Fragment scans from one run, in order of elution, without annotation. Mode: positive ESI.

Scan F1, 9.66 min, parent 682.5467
646.6319 100
382.3868 26
665.5190 20
664.6409 16
381.3838 13
449.3765 7
365.3599 6
364.3582 6
217.1554 6
566.4522 5
421.3833 4
100.1134 4
664.5897 3
383.2427 3
86.0975 2
493.3845 2

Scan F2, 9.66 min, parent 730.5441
694.6143 100
730.5486 96
694.6454 57
550.4730 56
568.4951 54
667.6156 39
384.3246 35
532.4710 28
651.4893 27
401.3531 24
712.5673 22
676.5948 21
685.6204 19
449.3769 18
402.3518 18
413.3461 16
712.6091 15
712.6354 15
430.3902 14
412.3616 14
429.3831 12
386.3435 12
403.3667 10
550.4359 9
278.2492 9
538.4169 9
695.5373 8
667.6585 8

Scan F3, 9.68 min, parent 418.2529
201.1128 100
101.0604 64
129.0527 58
111.0468 38
401.2000 34
46.0682 33
401.2162 26
183.0989 17
401.3449 17
365.2030 16
159.1208 5
133.0676 5
55.0564 3

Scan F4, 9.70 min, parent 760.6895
665.5931 100
701.6121 55
384.3238 33
401.3510 26
683.6016 19
683.6467 6
760.6806 6
742.6194 4
355.2955 4
386.3519 4
666.5892 4
689.5304 3
725.5080 2

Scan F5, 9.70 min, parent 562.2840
545.2597 100
173.0802 89
545.2343 61
345.1462 51
509.4421 19
151.1060 18
201.1122 18
111.0440 18
375.2538 16
375.2451 12
252.2036 10
80.0514 9
467.4048 9
102.1311 8
67.0533 7
109.0983 7
243.1382 7
225.1489 6
96.0834 6
95.0850 6
155.0800 5
133.0959 5
123.1174 5
483.3797 5
81.0684 4
293.1808 4

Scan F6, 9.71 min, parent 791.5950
791.5880 100
779.5444 61
702.6157 22
337.2346 20
779.4992 15
307.2047 14
105.0739 11
779.5998 8
773.5854 8
773.6561 8

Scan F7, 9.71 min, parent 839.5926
839.5820 100
579.5563 38
821.5571 31
579.5393 26
427.3847 21
804.6291 15
804.6711 12
803.5777 12
791.6019 11
804.6010 8
427.3351 6
750.5772 4
121.1009 3

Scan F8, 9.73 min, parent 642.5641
625.4086 100
105.0705 80
385.3008 12
626.4113 11
505.3460 10
589.4880 10
579.5085 9
129.0543 8
385.2888 6
607.5117 5
313.2816 5
519.3315 5
607.4771 4
111.0466 4
624.5297 4
95.0886 3
579.4802 2
505.3694 2
103.0579 2
81.0709 2
398.2387 2
393.3185 2

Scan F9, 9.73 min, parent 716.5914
681.5835 100
699.5967 79
681.5483 60
663.5788 43
662.5992 25
384.3264 24
401.3470 23
680.6222 22
663.5369 22
662.6268 20
680.5921 19
383.2505 14
355.2921 14
698.6367 13
417.3591 12
522.4229 11
269.2153 11
382.3196 11
325.2350 10
399.3303 10
681.4343 10
681.4822 10
410.3324 7
365.2748 7
699.6487 6
698.5919 6
663.6275 6
644.6015 6

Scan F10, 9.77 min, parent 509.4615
172.1303 100
155.1058 84
109.1007 28
388.3037 19
376.3046 15
67.0584 7
119.0849 6
107.0896 6
97.1003 4
81.0685 3
67.0499 3
95.0862 3
80.0471 3

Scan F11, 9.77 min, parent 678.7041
340.3472 100
339.3459 70
341.3509 39
338.3419 36
323.3243 16
322.3193 16
304.3095 7
305.3114 7
324.3247 5
303.3005 5
97.0998 4
83.0869 4
306.3108 3
123.1154 3
125.1323 3
135.1160 3
95.0867 2
394.2557 2
149.1319 2
136.1226 2
69.0705 2
207.2092 2
206.2001 2
231.1657 2

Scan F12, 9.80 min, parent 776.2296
355.0695 100
371.0999 65
341.0177 48
281.0514 43
429.0871 41
445.1177 37
776.2307 29
503.1069 24
266.9987 22
223.0643 19
741.1943 15
338.3443 14
297.0805 13
73.0483 9
519.1339 9
415.0405 6
207.0301 6
321.3195 5
147.0649 5
221.0833 4
303.3046 4
369.9369 3
758.5746 3
149.0444 2
326.9662 2
324.9913 2
149.1328 2
97.1019 2

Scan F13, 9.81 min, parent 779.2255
312.3246 100
357.0717 71
356.0717 59
373.0976 52
355.0696 50
372.1013 50
432.0884 43
342.0206 36
358.0733 36
744.1863 35
281.0498 33
283.0533 31
282.0506 30
371.1029 30
430.0881 29
431.0862 26
374.1016 25
344.0165 25
343.0141 25
266.9930 23
447.1194 22
441.3030 22
506.1000 21
341.0162 19
267.9987 16
223.0643 16
446.1161 15
505.0960 15

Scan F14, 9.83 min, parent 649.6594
312.3223 100
338.3372 43
321.3116 10
303.3012 7

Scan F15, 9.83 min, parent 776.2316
355.0688 100
371.1019 69
445.1218 50
341.0179 48
281.0504 44
429.0904 40
776.2292 34
503.1075 31
267.0018 18
297.0846 12
223.0628 9
741.1903 9
519.1470 8
73.0484 8
207.0346 7
723.5950 6
758.5466 6
147.0666 5
326.9609 4
221.0925 4
389.1061 4
299.0524 4
741.2375 3
716.5245 3
665.5990 3
356.0681 3
439.3654 3
184.0747 3

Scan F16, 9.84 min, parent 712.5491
695.5554 100
694.5976 43
245.1865 17
676.5874 17
582.4662 15
246.1878 15
450.3734 13
451.3793 13
86.0975 11
581.4703 10
423.3821 10
677.5494 10
422.3861 7
667.5568 7
564.4630 7
359.2742 6
247.1925 6
658.5723 5
469.3995 5
449.3751 5
421.3806 5
645.6398 4
468.4005 4
677.5980 4
694.6462 4
228.1797 3
200.1733 3
693.5652 3

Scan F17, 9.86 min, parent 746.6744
665.5963 100
701.6155 58
384.3271 35
401.3510 28
683.6072 24
746.6691 7
666.6084 5
705.6336 4
355.3000 3
367.3053 3
665.6511 3
693.6401 3

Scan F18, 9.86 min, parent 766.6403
429.3745 100
384.3274 13
749.4962 12
713.4818 11
74.0989 11
401.3452 9
731.5427 9
731.6014 9
455.3508 8
577.5107 8
748.6207 8
411.3602 8
731.5715 8
713.5791 8
731.4983 6
423.3508 6
749.5790 6
749.6442 5
323.2690 5
721.5314 5
569.4647 5
703.5737 5
428.3725 5
665.5884 5
408.3651 5
428.3521 4
437.3541 4
748.5173 4

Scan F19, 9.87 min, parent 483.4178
217.0449 100
447.4556 48
155.1049 38
109.0998 32
95.0883 22
69.0725 19
121.1058 17
83.0890 14
159.1139 10
81.0730 7

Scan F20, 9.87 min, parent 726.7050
645.6245 100
681.6340 48
681.6602 40
381.3805 25
663.6287 16
663.6653 14
691.5527 11
708.6556 10
312.3322 9
312.3100 8
673.5434 7
381.4018 7
708.5471 6
337.3048 6
397.3530 5
364.3534 5
709.6204 4
708.5974 4
645.6907 4
100.1156 3
137.1333 3
89.0583 3
123.1172 2
99.1192 2
165.1275 2

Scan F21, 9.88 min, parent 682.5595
646.6320 100
382.3877 24
664.6438 22
381.3846 22
645.6389 10
364.3554 7
365.3603 6
100.1136 4
664.6002 3

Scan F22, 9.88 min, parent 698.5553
663.5787 100
653.4249 77
381.3899 66
382.3976 59
662.5947 57
680.5737 48
680.6079 48
382.3763 47
680.6366 44
119.0837 41
646.6247 36
644.6166 34
382.3077 33
681.5692 30
399.3491 28
698.5566 28
384.3288 28
663.5431 23
646.6010 22
681.5233 18
401.3486 14
681.4316 14
662.6373 14
649.6379 14
644.5574 13
646.6541 13
278.2433 12
339.2916 10

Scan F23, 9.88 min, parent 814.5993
461.3261 100
814.6055 46
796.5640 17
761.5464 16
779.6170 12
747.5057 12
747.5712 12
729.5079 12
729.5435 12
319.2299 7
711.5034 6
569.4185 5
479.3523 5
247.1681 5
393.2868 4
599.5112 4
123.1146 3
475.3483 3
411.3593 3
307.1894 3

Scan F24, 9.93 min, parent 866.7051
579.4535 100
866.6980 12
849.6216 6
253.2149 6
580.4713 3
579.5158 3
795.6281 2

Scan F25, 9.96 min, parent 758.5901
723.5562 100
705.5304 83
384.3218 25
705.5587 21
165.0907 20
687.5161 15
429.3725 14
481.2991 13
665.5862 10
699.6023 9
665.6110 9
355.3003 8
695.6351 7
393.3365 6
741.5552 6
722.6398 6
441.2670 5
724.5604 4
723.4924 4
704.6101 4
381.3300 4
663.5779 4
277.1841 4
105.0724 4
401.3414 3
393.3174 3
384.3410 3
187.1550 3

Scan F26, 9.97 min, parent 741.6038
682.6508 100
723.5583 59
646.6329 51
705.5441 28
664.6434 17
646.6086 10
706.5046 9
706.5271 9
705.5138 9
705.5889 9
394.3671 8
682.6796 8
663.6333 8
365.3672 8
471.3209 7
652.6271 5
100.1107 4
399.3249 4
382.3927 4
687.5245 3
149.1317 3
547.4467 2
411.3661 2
398.3560 2
364.3578 2

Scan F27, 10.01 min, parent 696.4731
661.4602 100
661.5253 75
678.5809 73
679.4460 70
661.6392 62
679.4230 60
511.2618 58
679.5244 35
411.3736 35
678.5233 32
679.4819 29
643.5087 25
678.5513 19
661.5576 19
660.6459 19
619.6192 18
567.3102 17
549.2924 17
567.3320 12
121.0934 11
678.6152 6
623.3586 6
123.1098 5
107.0845 5
99.0433 5
95.0831 5
83.0852 4
113.1317 3

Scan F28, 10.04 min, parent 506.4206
149.0261 100
60.0850 86
447.3877 50
80.0479 42
107.0887 24
98.9875 12
46.0722 8

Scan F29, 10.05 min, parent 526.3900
80.0507 100
491.4528 39
491.4266 22
95.0941 17
119.0511 6
71.0870 5
67.0546 3
268.2654 3
137.1307 2

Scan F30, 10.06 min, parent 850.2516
355.0702 100
371.1016 65
850.2560 50
429.0930 35
445.1227 34
341.0197 33
281.0520 28
815.2025 17
705.5963 15
267.0013 14
223.0629 12
815.2327 11
297.0842 9
503.1110 9
815.5712 6
577.1304 5
519.1248 4
815.6019 4
415.0309 3
221.0857 3
207.0333 3
147.0654 3
415.0489 3
503.0930 3
389.1139 3
593.1704 2
167.0520 2
356.0721 2

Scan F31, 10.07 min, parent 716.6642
639.5768 100
657.5910 32
358.3095 27
384.3231 19
401.3501 17
716.6552 14
375.3357 14
663.5728 4
698.6159 4
681.5784 3
662.5887 3
639.6511 3
105.0697 3
680.6174 3
657.6334 2
355.3046 2
640.5875 2

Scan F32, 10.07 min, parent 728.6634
665.5940 100
384.3278 50
401.3562 34
683.6108 31
692.5845 17
710.5927 16
683.6351 12
665.5581 11
711.5528 9
355.3003 9
441.3406 9
429.3743 7
358.2964 7
693.4910 6
693.5837 6
693.6077 6
666.6140 6
131.0832 5
407.3662 5
683.6774 5
675.5767 5
657.5013 5
665.6534 5
105.0686 4
386.3342 3
693.5532 3
639.5903 3
358.3071 2

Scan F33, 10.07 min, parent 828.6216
828.6160 100
461.3272 84
743.5568 30
793.6127 18
479.3396 15
761.5707 14
775.5491 10
443.3169 9
761.5486 8
761.6209 8
757.6463 8
265.1779 7
761.4748 6
743.5243 6
384.3336 6
329.2856 5
283.2197 5
412.3603 5
761.5286 4
425.3347 3
135.1153 3
123.0819 2
109.0675 2
209.1559 2

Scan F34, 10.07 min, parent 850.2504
355.0705 100
371.0986 57
850.2576 36
429.0929 31
445.1201 30
281.0523 27
341.0236 23
815.2018 14
266.9993 10
223.0603 8
503.1030 8
297.0862 7
577.1119 5
415.0323 5
832.6136 4
207.0282 3
503.1216 3
147.0654 3
73.0481 2
519.1343 2
295.1083 2
833.5839 2
519.1445 2

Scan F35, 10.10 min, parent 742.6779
665.5853 100
384.3297 39
401.3548 29
742.6733 27
683.6249 18
683.5912 16
724.6209 15
355.3731 8
647.6475 8
707.6000 5
696.5211 5
131.0817 5
338.3331 5
409.3300 4
725.6206 4
724.5584 4
707.5742 4
665.6392 4
367.3047 3
355.2991 3
706.5921 3
707.5578 3
683.6489 3
683.6631 3
619.5956 2
149.1351 2
83.0861 2

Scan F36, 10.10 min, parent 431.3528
431.3530 100
167.0688 73
151.0766 51
221.1047 30
165.0897 16
181.0836 15
165.0503 14
139.0732 13
203.1005 12
137.0564 10
231.1375 9
71.0870 7
245.0396 4
145.0981 3

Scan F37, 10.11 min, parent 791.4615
791.4548 100
381.3787 18
645.6308 9
756.5836 8
723.6063 6
666.5740 6
398.2289 6
364.3481 5
394.2378 5
702.6086 4
738.5970 3
605.4420 2
119.0890 2
204.0658 2
774.3921 2
396.2680 2
385.3340 2
100.1081 1
190.0510 1

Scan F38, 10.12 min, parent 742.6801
665.5924 100
705.5856 77
384.3229 28
401.3531 25
683.6191 24
707.5296 13
683.5616 12
742.6731 11
705.6403 10
724.6613 7
683.6777 6
724.5542 5
707.5615 5
666.6034 5
725.6191 4
647.6594 4
411.3487 4
724.6211 3
407.3522 3
706.6395 3
131.0852 3
385.3161 2
377.3196 2

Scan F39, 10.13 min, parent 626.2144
355.0773 100
591.4924 87
590.5638 68
573.4844 66
281.0514 57
585.4284 42
608.5254 39
341.0167 35
590.4872 35
371.1006 32
311.2581 31
266.9966 23
313.2625 20
608.5753 18
429.0893 16
73.0454 16
608.5552 16
585.3932 15
223.0658 14
339.2873 12
207.0334 11
573.4625 11
279.2051 11
445.1219 10
177.1648 8
296.3336 8
591.4631 8
261.2150 8

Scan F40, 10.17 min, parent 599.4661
411.3617 100
581.5095 8
563.5233 7
581.4128 6
581.5695 4
397.3580 4
563.5562 3
250.2510 3
564.4714 2
564.5155 2
81.0715 2
142.9428 2

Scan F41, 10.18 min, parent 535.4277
332.2967 100
535.4216 99
248.2010 78
290.2475 67
281.0547 53
339.2490 19
174.0845 14
173.0832 12
178.1567 8
290.2714 8
94.0680 7
255.1490 7
518.2371 7
493.3915 7
355.2521 6
326.9699 5
155.0694 4
341.0178 3
265.0247 2

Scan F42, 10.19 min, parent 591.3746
195.0349 100
574.2896 40
116.9686 23
173.0829 12
134.9791 11
313.2631 9
574.4247 9
573.4857 4
119.0871 4
111.0432 4
406.3019 4
233.2216 3

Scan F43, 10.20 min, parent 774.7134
409.3435 100
83.0869 21
395.3696 18
665.6011 16
757.3934 15
667.6243 14
701.6180 11
411.3592 10
401.3505 9
756.5696 8
74.1003 8
729.6705 6
701.6351 6
693.6143 6
396.3815 5
135.0799 4
774.7192 4
81.0704 4
665.5786 4
399.2903 3
69.0718 3
121.0624 3
105.0717 2
739.5547 2

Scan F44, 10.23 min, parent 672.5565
654.5971 100
609.4800 84
672.5508 82
165.0917 63
637.5378 42
401.3558 29
636.5717 23
181.1236 22
373.3265 17
402.3467 16
390.3601 14
619.5425 11
429.3668 11
600.5460 11
385.3360 11
372.3275 11
654.6324 9
191.1105 7
618.5462 7
610.5071 7
609.4501 7
135.1208 6
109.1014 6
429.3448 6
381.2453 5
375.3390 5
637.4736 5
239.1962 4

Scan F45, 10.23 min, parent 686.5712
668.6086 100
609.4910 35
387.3466 26
386.3425 25
385.3258 18
669.6270 16
165.0901 14
401.3569 11
686.5756 11
668.6673 10
384.3215 10
404.3669 10
633.4983 9
402.3494 8
429.3706 8
669.5022 7
669.6489 7
403.3604 6
105.0679 5
636.5930 4
403.3809 4
181.1197 4
672.5565 4
615.5096 4
179.1111 3
395.3460 3
651.4989 3
651.5927 3

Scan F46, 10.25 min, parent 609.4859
165.0887 100
429.3650 21
181.1196 19
217.1172 11
591.5111 11
427.3570 11
591.4786 10
592.4481 10
355.0640 9
334.2352 8
427.3423 7
203.0998 7
592.4691 7
111.0430 6
145.1048 6
357.1960 6
573.5118 5
369.2336 5
385.2362 4
379.2755 4
205.1179 4
125.0615 4
164.0800 4
163.1044 4
273.1797 4
267.0006 4
591.5545 3
107.0848 3

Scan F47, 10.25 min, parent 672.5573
654.6038 100
609.4842 86
165.0915 54
654.5768 50
636.5883 45
672.5489 32
384.3296 16
618.5667 13
401.3550 13
373.3247 12
385.3303 12
373.3401 11
181.1256 10
372.3196 10
390.3475 9
649.4752 8
637.5465 7
389.3496 6
427.3629 6
356.3063 6
105.0715 6
609.5316 6
655.6024 6
205.1218 5
264.2646 5
175.1469 5
282.2778 5
385.2445 5

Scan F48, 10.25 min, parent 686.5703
668.6068 100
386.3366 50
609.4836 27
387.3426 24
165.0898 21
385.3258 19
669.6196 18
384.3261 14
404.3728 8
403.3777 8
105.0708 7
402.3495 7
668.5588 6
429.3877 6
651.5648 6
651.5379 6
650.5798 6
669.6477 5
385.3592 4
429.3583 4
402.3669 4
609.5161 4
633.5249 3
357.2103 3
411.3539 3
401.3323 3
669.5994 3
122.0924 3

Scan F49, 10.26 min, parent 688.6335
653.5903 100
372.3307 53
671.6120 47
384.3270 43
653.6181 41
688.6265 39
401.3510 26
670.5248 25
508.4720 19
652.6208 15
372.3088 15
358.3169 12
526.4864 11
105.0715 10
389.3622 10
639.5929 9
389.3464 9
387.3434 8
117.0689 8
671.5274 6
670.5761 6
367.3010 6
404.3797 6
386.3432 5
398.3290 5
386.3163 5
652.5384 5
652.5745 5

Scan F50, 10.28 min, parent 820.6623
767.5850 100
820.6692 92
667.6216 41
803.5867 34
158.1559 20
559.4702 19
105.0698 16
80.0478 11
95.0887 8

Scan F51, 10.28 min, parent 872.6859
872.6902 100
801.6140 96
102.1307 11

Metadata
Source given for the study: unidentified soil organisms
Mass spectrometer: TripleTOF 5600
Material: soil
Method: positive mode, TripleTOF 5600
Data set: Nitrogen deposition soil samples
Repository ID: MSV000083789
